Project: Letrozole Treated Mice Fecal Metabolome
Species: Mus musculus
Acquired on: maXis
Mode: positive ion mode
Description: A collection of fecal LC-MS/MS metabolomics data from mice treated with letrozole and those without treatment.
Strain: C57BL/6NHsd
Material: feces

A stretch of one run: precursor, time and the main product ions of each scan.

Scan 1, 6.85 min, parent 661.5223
w ≤ 4 %: 263.226,321.160 | m 4–15 %: 95.082,107.084,109.097,123.112,127.068,134.103,137.128,141.092,147.114,161.128,178.125,179.142,190.102,191.174,223.164,224.172,225.019,243.211,245.124,262.223,280.234,319.224,329.259,347.211,347.250,348.260,643.392 | s 15–50 %: 261.221,297.238,337.108,349.233,351.245,365.133 | vs > 50 %: 279.231

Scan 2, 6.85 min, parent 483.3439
m 4–15 %: 98.979,105.106,137.018,142.086,155.015,176.025,182.972,185.073,189.047,217.163,232.169,232.923,237.154,275.080,275.195,285.076,299.252,310.172,313.272,322.179,322.271,339.305,340.287,348.183,353.988,375.186,408.153,411.377,419.265,421.200,428.297 | s 15–50 %: 104.104,184.067,337.097,481.287 | vs > 50 %: 483.344

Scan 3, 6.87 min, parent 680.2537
w ≤ 4 %: 367.141,427.274 | m 4–15 %: 279.229,338.104 | s 15–50 %: 366.136 | vs > 50 %: 337.103,365.135

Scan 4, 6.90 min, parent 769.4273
w ≤ 4 %: 163.071 | m 4–15 %: 427.282 | s 15–50 %: 366.138 | vs > 50 %: 365.135

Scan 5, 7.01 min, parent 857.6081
w ≤ 4 %: 164.921,284.865,327.249,337.099,337.164,365.117,435.266,453.131,454.409,457.278,465.296,469.055,495.368,521.112,559.218,634.794 | m 4–15 %: 222.079,233.166,322.249,357.706,405.299,406.086,427.268,428.300,437.260,452.341,453.268,455.323,499.155,515.266,562.232,597.367,600.068,812.337 | s 15–50 %: 454.317 | vs > 50 %: 453.316

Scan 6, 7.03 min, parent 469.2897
m 4–15 %: 91.049,98.978,117.071,131.079,196.137,199.145,201.090,212.034,215.102,227.104,228.969,229.195,237.161,238.153,240.184,244.211,249.222,259.236,292.232,301.262,313.909,314.676,315.028,324.847,334.270,342.194,383.116,385.338,389.101,416.329,424.245,424.280,467.297 | s 15–50 %: 95.081,156.011 | vs > 50 %: 155.007

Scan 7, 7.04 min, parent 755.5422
m 4–15 %: 133.083,169.080,175.091,177.162,214.088,233.084,272.074,281.177,297.146,314.166,336.858,337.099,350.246,357.227,365.139,372.849,397.259,405.218,425.269,426.269,428.282,443.236,443.284,444.266,445.232,459.370,645.387,705.308,707.987,717.264,737.510 | s 15–50 %: 227.150,349.235,352.255,427.287 | vs > 50 %: 351.248

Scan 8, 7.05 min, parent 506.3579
m 4–15 %: 86.090,117.090,118.067,132.981,137.123,144.041,160.994,173.130,181.020,183.024,185.074,192.035,207.088,209.001,224.104,235.163,241.101,243.203,249.091,251.130,255.211,268.158,289.213,299.108,317.139,319.194,323.118,372.258,467.786,487.223,503.814 | s 15–50 %: 124.993 | vs > 50 %: 104.102,184.070,240.099,506.362

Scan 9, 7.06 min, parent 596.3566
w ≤ 4 %: 135.101,147.063,151.071,163.105,181.156,199.091,207.059,247.139,259.171,299.103,300.137,301.153,319.193,327.655,337.242,344.171,349.233,381.218,420.314,537.249,539.168,577.383 | m 4–15 %: 162.050,174.052,192.060,193.060,339.113 | s 15–50 %: 146.055,338.106 | vs > 50 %: 337.102

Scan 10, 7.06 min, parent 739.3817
w ≤ 4 %: 135.113,137.123,138.051,241.194,246.958,280.146,291.235,293.216,297.239,315.123,322.241,325.095,337.053,355.224,359.171,366.091,394.341,426.271,439.161,442.334,442.753,466.288,498.234,535.293,552.259,599.070 | m 4–15 %: 209.115,321.235,337.240,355.262,365.139,411.179,425.269,427.285 | s 15–50 %: 338.107 | vs > 50 %: 337.101

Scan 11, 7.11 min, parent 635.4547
m 4–15 %: 151.070,163.105,184.047,199.068,216.162,230.084,247.189,261.094,268.129,291.151,291.235,301.118,322.241,345.140,349.244,351.256,355.111,355.190,355.235,366.131,373.223,374.879,375.225,399.074,412.298,421.184,421.714,475.391,484.234,490.231,575.070 | s 15–50 %: 319.220,337.206,338.102 | vs > 50 %: 337.101,365.132

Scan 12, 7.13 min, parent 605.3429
w ≤ 4 %: 133.079,165.112,181.114,195.123,196.082,225.118,253.184,277.207,291.149,292.233,327.062,329.247,332.132,337.391,339.106,346.137,354.212,366.136,372.937,374.271,446.768,461.245,563.169,579.060 | m 4–15 %: 365.137 | s 15–50 %: 291.226,338.105 | vs > 50 %: 337.102

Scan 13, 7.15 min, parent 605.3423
w ≤ 4 %: 109.100,131.066,145.078,150.057,157.096,163.069,169.043,198.147,209.086,229.146,261.105,282.208,285.712,292.228,293.227,321.217,337.161,339.241,341.243,346.241,355.211,366.140,367.142,373.176,386.826,407.052,437.138,437.330,467.284,524.947,603.345 | m 4–15 %: 338.110,365.130 | s 15–50 %: 291.227 | vs > 50 %: 337.101

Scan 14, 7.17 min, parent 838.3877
w ≤ 4 %: 144.089,147.111,187.079,196.107,235.144,280.182,300.807,361.227,366.910,422.785,458.034,486.147,490.225,540.271,564.725,591.132,769.457,802.530,817.416,818.395,835.420 | m 4–15 %: 195.093,244.138,256.103,262.142,264.153,337.105,365.104,379.331,497.314,509.059,522.297,539.276,553.332,558.239 | vs > 50 %: 838.390

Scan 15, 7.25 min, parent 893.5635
w ≤ 4 %: 429.296,491.264 | m 4–15 %: 490.262 | s 15–50 %: 488.258,489.251 | vs > 50 %: 487.254

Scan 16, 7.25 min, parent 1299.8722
w ≤ 4 %: 429.296,491.261,896.558 | m 4–15 %: 490.258,894.568,895.559 | s 15–50 %: 488.256,489.253,893.562 | vs > 50 %: 487.255

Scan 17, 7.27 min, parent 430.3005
m 4–15 %: 97.098,114.078,116.077,123.114,146.050,154.997,162.132,163.148,171.059,174.056,206.117,216.098,241.198,255.201,257.169,290.207,323.191,335.185,341.153,350.220,371.147,395.103,412.358,413.372,417.205 | s 15–50 %: 95.082,111.103,122.102,135.114,136.064,147.121,197.006,224.156,411.493,427.362 | vs > 50 %: 430.300

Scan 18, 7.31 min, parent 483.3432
m 4–15 %: 80.950,134.098,140.065,147.112,149.131,152.077,153.050,155.007,171.057,190.131,191.110,195.098,195.136,199.146,211.767,264.170,269.146,281.115,283.161,291.182,295.109,296.161,322.855,337.100,338.102,339.115,342.309,373.077,435.299,449.252,455.283,481.311 | s 15–50 %: 149.093,151.074,341.302 | vs > 50 %: 483.341

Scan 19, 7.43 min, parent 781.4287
w ≤ 4 %: 467.268 | m 4–15 %: 338.108,469.315 | s 15–50 %: 337.102,468.315 | vs > 50 %: 467.312

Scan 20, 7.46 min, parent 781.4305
w ≤ 4 %: 167.107,180.069,361.259,457.072,641.379 | m 4–15 %: 145.081,149.125,165.086,205.147,212.159,233.170,239.158,255.058,300.257,316.252,346.269,361.067,364.254,391.224,437.288,458.146,467.471,467.499,468.395,469.322,501.358,603.400,637.244,665.315,779.513 | s 15–50 %: 338.106,456.328,468.317 | vs > 50 %: 337.102,455.331,467.313

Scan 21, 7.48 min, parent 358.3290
w ≤ 4 %: 97.094,109.095,119.082,121.094,161.119,164.074,183.114,201.170,206.076,213.160,241.108,246.148,307.245,319.199,321.257,338.891,344.405 | m 4–15 %: 96.075,105.053,106.029,115.004,128.057,128.093,167.028,258.159,323.242,324.246,325.246,340.215,342.251,343.256 | s 15–50 %: 305.234,339.219,341.257 | vs > 50 %: 105.029,163.072

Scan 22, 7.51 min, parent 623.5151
w ≤ 4 %: 321.240,325.263,338.104,342.256,361.264,362.272,375.235 | m 4–15 %: 337.102,341.254,360.266,623.512 | s 15–50 %: 324.256,359.262 | vs > 50 %: 323.253

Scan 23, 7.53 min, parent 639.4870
w ≤ 4 %: 105.030,199.146,235.124 | m 4–15 %: 109.095,123.112,137.094,203.104,265.107,271.212,283.245,286.178,305.234,322.950,323.236,325.161,325.223,339.111,340.114,342.250,355.274,359.260,365.139,375.242,376.241,379.248,416.308,637.357,637.438,639.482 | s 15–50 %: 149.056,338.103,339.220,341.253,357.226,358.228 | vs > 50 %: 337.100

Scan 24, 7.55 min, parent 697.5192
m 4–15 %: 157.116,169.077,187.133,192.123,209.113,249.221,252.210,255.207,257.082,292.229,296.950,337.103,337.167,338.105,347.229,352.232,355.202,365.143,379.201,383.221,387.834,390.376,455.381,459.257,463.160,468.173,554.433,557.751,601.131,616.435,638.392,640.837,647.428,695.454 | s 15–50 %: 695.505 | vs > 50 %: 697.523

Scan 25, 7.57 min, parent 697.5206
w ≤ 4 %: 123.045,131.068,138.132,159.145,171.121,191.124,222.878,233.180,235.122,237.108,247.171,253.200,262.218,297.240,319.872,323.201,354.081,358.136,365.125,381.107,381.295,382.207,403.159,449.223,469.336,502.231,512.348,541.364,582.251,665.444,694.481,695.299,695.460 | m 4–15 %: 337.104,695.497 | vs > 50 %: 697.523

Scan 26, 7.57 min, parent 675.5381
w ≤ 4 %: 139.140,281.234,329.267,361.237 | m 4–15 %: 149.054,163.073,209.153,243.208,261.218,280.233,297.243,366.137 | s 15–50 %: 337.102 | vs > 50 %: 279.230,365.134

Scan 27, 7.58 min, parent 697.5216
w ≤ 4 %: 85.060,110.098,117.086,125.053,131.067,132.068,133.099,163.070,164.920,173.127,197.109,223.068,264.012,274.996,280.232,293.221,306.276,313.219,323.180,337.100,351.756,354.197,357.749,365.131,366.240,381.229,383.222,383.276,385.287,480.171,491.777,509.228,523.368,695.342,695.439 | vs > 50 %: 697.521

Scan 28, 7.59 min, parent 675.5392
w ≤ 4 %: 95.081,135.109,137.129,149.056,164.072,165.131,173.113,179.138,193.155,209.152,293.243,298.246,329.264 | m 4–15 %: 109.099,163.072,261.220,280.229,297.241,311.255,338.100,366.141 | s 15–50 %: 337.102 | vs > 50 %: 279.230,365.134

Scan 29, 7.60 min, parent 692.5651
m 4–15 %: 81.095,109.094,123.114,137.072,145.114,147.098,159.135,175.064,181.150,223.155,243.205,249.102,280.229,294.239,315.122,337.228,338.135,348.253,368.144,375.153,375.185,377.259,379.245,379.318,381.113,381.251,455.257,460.237,485.172,689.459 | s 15–50 %: 261.218,297.237,337.101,365.136,366.136 | vs > 50 %: 279.227

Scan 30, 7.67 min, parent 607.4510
m 4–15 %: 137.090,137.124,158.964,164.920,210.188,213.162,219.083,279.133,279.222,285.213,289.204,289.257,291.129,295.102,296.183,304.248,334.207,337.348,338.251,339.250,349.229,355.273,383.204,441.271,450.264,457.159,459.038,469.340,604.283,605.261,605.369,605.867 | s 15–50 %: 337.102,355.229 | vs > 50 %: 337.234,607.454

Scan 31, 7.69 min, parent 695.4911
m 4–15 %: 254.161,391.195,527.336 | s 15–50 %: 117.091,117.114,157.117,173.110,175.127,186.121,243.213,262.219,275.148,279.227,294.253,298.243,329.271,346.204,347.283,353.073,361.252,366.138,371.210,372.219,381.107,383.228,436.171,475.342,505.202,639.334,661.438,692.432,693.346,695.497 | vs > 50 %: 337.104,365.138,693.480

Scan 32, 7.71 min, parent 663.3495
w ≤ 4 %: 134.089,169.046,261.143,267.174,282.023,300.256,335.212,337.165,339.103,347.227,347.257,349.134,350.228,353.232,363.285,367.111,371.216,403.751,487.799,491.272,499.417,594.439,647.415,649.448,660.578,661.476 | m 4–15 %: 149.057,343.222,345.197,346.213,351.123,353.078,366.135 | s 15–50 %: 338.107,365.135 | vs > 50 %: 337.103

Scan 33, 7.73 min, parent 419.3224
w ≤ 4 %: 81.063,107.082,153.083,235.151,336.855,351.257,366.225,371.088,371.249,389.088 | m 4–15 %: 95.078,109.063,123.021,123.044,137.094,138.060,139.062,149.054,149.095,177.085,187.076,315.225,351.195,373.223,374.228,417.248 | s 15–50 %: 419.323 | vs > 50 %: 137.056

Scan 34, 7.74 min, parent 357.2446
w ≤ 4 %: 121.061,163.029,179.084,179.177,192.985,235.166,243.032,291.230,293.142,322.231,322.279,354.926 | m 4–15 %: 109.098,121.096,141.123,228.118,245.221,263.205,271.201,290.168,321.221,327.298,336.192,341.228,348.235,348.736,355.214,355.286 | vs > 50 %: 105.028,163.071

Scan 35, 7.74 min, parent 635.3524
w ≤ 4 %: 107.076,109.099,148.119,200.147,205.045,251.037,256.991,277.212,289.223,293.168,307.204,316.854,318.213,327.188,350.226,351.249,358.187,397.264,412.277,425.329,560.363,589.214,632.423 | m 4–15 %: 103.038,209.156,279.228,302.859,313.270,322.242,338.106,366.133,457.294,481.279,633.401 | s 15–50 %: 365.132 | vs > 50 %: 337.103

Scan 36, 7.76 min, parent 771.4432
w ≤ 4 %: 118.084,133.098,141.102,179.122,205.124,233.173,249.178,269.128,306.845,308.240,312.149,337.235,341.200,359.295,365.125,374.827,379.243,389.240,405.285,436.275,465.259,469.559,479.261,490.315,491.315,515.313,627.977,651.402,727.094 | m 4–15 %: 339.103,418.813,458.324,504.324 | s 15–50 %: 338.106,457.329 | vs > 50 %: 337.104

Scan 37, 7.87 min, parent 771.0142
m 4–15 %: 117.109,118.072,131.074,133.083,135.110,191.142,217.174,233.171,259.209,279.109,326.035,331.125,338.110,340.820,348.212,376.198,399.255,407.302,455.265,457.336,459.342,526.879,532.340,558.671,655.726,674.276,678.210,685.130,707.570,746.514,750.417,751.374,756.377,767.467,769.480 | vs > 50 %: 337.103

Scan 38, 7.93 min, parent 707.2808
w ≤ 4 %: 121.094,145.094,157.098,164.917,176.081,181.159,243.102,247.162,249.185,261.223,275.091,275.201,297.240,319.208,327.224,338.105,355.266,357.318,367.134,381.225,389.248,391.275,391.313,442.297,516.458,521.293,695.410 | m 4–15 %: 101.055,117.088,184.071,279.232,280.231,337.102,357.276 | s 15–50 %: 366.141 | vs > 50 %: 365.135

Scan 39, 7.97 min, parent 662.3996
w ≤ 4 %: 99.072,117.060,137.096,161.016,203.119,251.180,264.962,299.204,314.205,339.104,349.225,351.252,365.130,425.305,439.271,511.396,648.317,659.398,659.432 | m 4–15 %: 335.255,338.108,349.286 | vs > 50 %: 337.101,348.285

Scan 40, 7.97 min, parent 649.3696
w ≤ 4 %: 336.256,339.107 | m 4–15 %: 338.106 | s 15–50 %: 335.253 | vs > 50 %: 337.102
